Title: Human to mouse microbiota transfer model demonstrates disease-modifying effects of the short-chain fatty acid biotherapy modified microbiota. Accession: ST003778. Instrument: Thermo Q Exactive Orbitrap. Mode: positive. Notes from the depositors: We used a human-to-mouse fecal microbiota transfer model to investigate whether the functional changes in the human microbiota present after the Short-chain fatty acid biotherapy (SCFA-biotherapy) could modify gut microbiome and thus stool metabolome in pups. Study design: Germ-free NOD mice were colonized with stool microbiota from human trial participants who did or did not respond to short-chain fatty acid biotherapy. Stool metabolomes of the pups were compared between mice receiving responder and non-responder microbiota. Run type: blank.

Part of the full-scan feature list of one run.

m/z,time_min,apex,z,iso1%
252.917,8.35,9.3e4,-,-
86.060,8.35,8.8e4,-,-
212.176,8.35,8.7e4,-,-
613.416,8.35,7.9e4,-,-
261.160,8.35,7.7e4,-,-
228.233,8.37,9.7e4,-,-
159.113,8.37,9.2e4,-,-
166.089,8.39,2.4e5,-,-
295.177,8.39,1.6e5,-,-
396.873,8.39,8.4e4,-,-
228.087,8.39,8.3e4,-,-
154.087,8.40,2.4e5,-,-
340.204,8.40,1.5e5,-,-
334.868,8.40,1.2e5,-,-
356.857,8.40,1.1e5,-,-
156.113,8.40,1.1e5,-,-
530.820,8.40,9.9e4,-,-
332.187,8.40,9.4e4,-,-
142.098,8.40,9.0e4,-,-
211.181,8.40,8.9e4,-,-
252.159,8.40,8.4e4,-,-
215.123,8.42,1.0e5,-,-
698.543,8.42,8.8e4,-,-
304.249,8.42,8.7e4,-,-
256.154,8.42,7.8e4,-,-
168.114,8.43,9.7e4,-,-
211.108,8.43,9.4e4,-,-
616.429,8.43,8.6e4,-,-
259.167,8.43,8.4e4,-,-
288.145,8.43,7.6e4,-,-
144.175,8.45,1.6e5,-,-
129.103,8.45,1.3e5,-,-
224.114,8.45,8.8e4,-,-
314.282,8.46,2.3e5,-,-
212.112,8.46,2.0e5,-,-
340.193,8.46,1.6e5,-,-
168.066,8.46,1.2e5,-,-
414.850,8.46,1.0e5,-,-
165.067,8.46,9.5e4,-,-
340.043,8.46,8.8e4,-,-
216.124,8.46,8.7e4,-,-
250.190,8.46,7.7e4,-,-
194.093,8.46,7.7e4,-,-
170.140,8.48,9.0e4,-,-
226.130,8.48,8.9e4,-,-
112.051,8.48,8.2e4,-,-
229.155,8.50,1.0e5,-,-
272.113,8.50,9.7e4,-,-
126.092,8.50,8.7e4,-,-
297.243,8.50,7.6e4,-,-
210.124,8.51,9.2e4,-,-
143.082,8.51,8.9e4,-,-
232.119,8.51,8.0e4,-,-
275.175,8.51,7.7e4,-,-
509.278,8.53,8.3e4,-,-
356.226,8.53,8.1e4,-,-
186.113,8.53,8.1e4,-,-
188.092,8.54,1.1e5,-,-
373.184,8.54,1.0e5,-,-
166.097,8.54,1.0e5,-,-
498.343,8.54,9.7e4,-,-
195.066,8.54,8.1e4,-,-
370.233,8.54,7.8e4,-,-
542.857,8.56,9.9e4,-,-
182.082,8.56,9.1e4,-,-
208.939,8.56,8.4e4,-,-
299.259,8.56,8.0e4,-,-
208.134,8.56,7.5e4,-,-
340.335,8.58,2.2e5,-,-
340.204,8.58,1.5e5,-,-
199.170,8.58,7.4e4,-,-
209.092,8.59,9.2e4,-,-
227.139,8.61,1.4e5,-,-
332.187,8.61,7.7e4,-,-
232.130,8.62,9.8e4,-,-
213.178,8.64,1.5e5,-,-
268.117,8.64,8.3e4,-,-
434.191,8.64,8.1e4,-,-
884.796,8.64,7.7e4,-,-
201.103,8.65,1.8e5,-,-
350.268,8.65,1.1e5,-,-
203.107,8.67,1.0e5,-,-
564.836,8.67,8.2e4,-,-
253.192,8.67,7.9e4,-,-
252.109,8.69,8.9e4,-,-
243.170,8.69,7.7e4,-,-
396.873,8.70,1.0e5,-,-
128.107,8.70,8.8e4,-,-
226.130,8.70,8.2e4,-,-
340.227,8.72,2.4e5,-,-
315.134,8.72,2.1e5,-,-
125.108,8.72,1.1e5,-,-
118.065,8.72,9.2e4,-,-
187.127,8.72,7.6e4,-,-
127.087,8.73,1.0e5,-,-
272.113,8.73,1.0e5,-,-
242.170,8.73,9.9e4,-,-
260.151,8.73,8.7e4,-,-
132.965,8.75,1.6e5,-,-
140.071,8.75,1.0e5,-,-
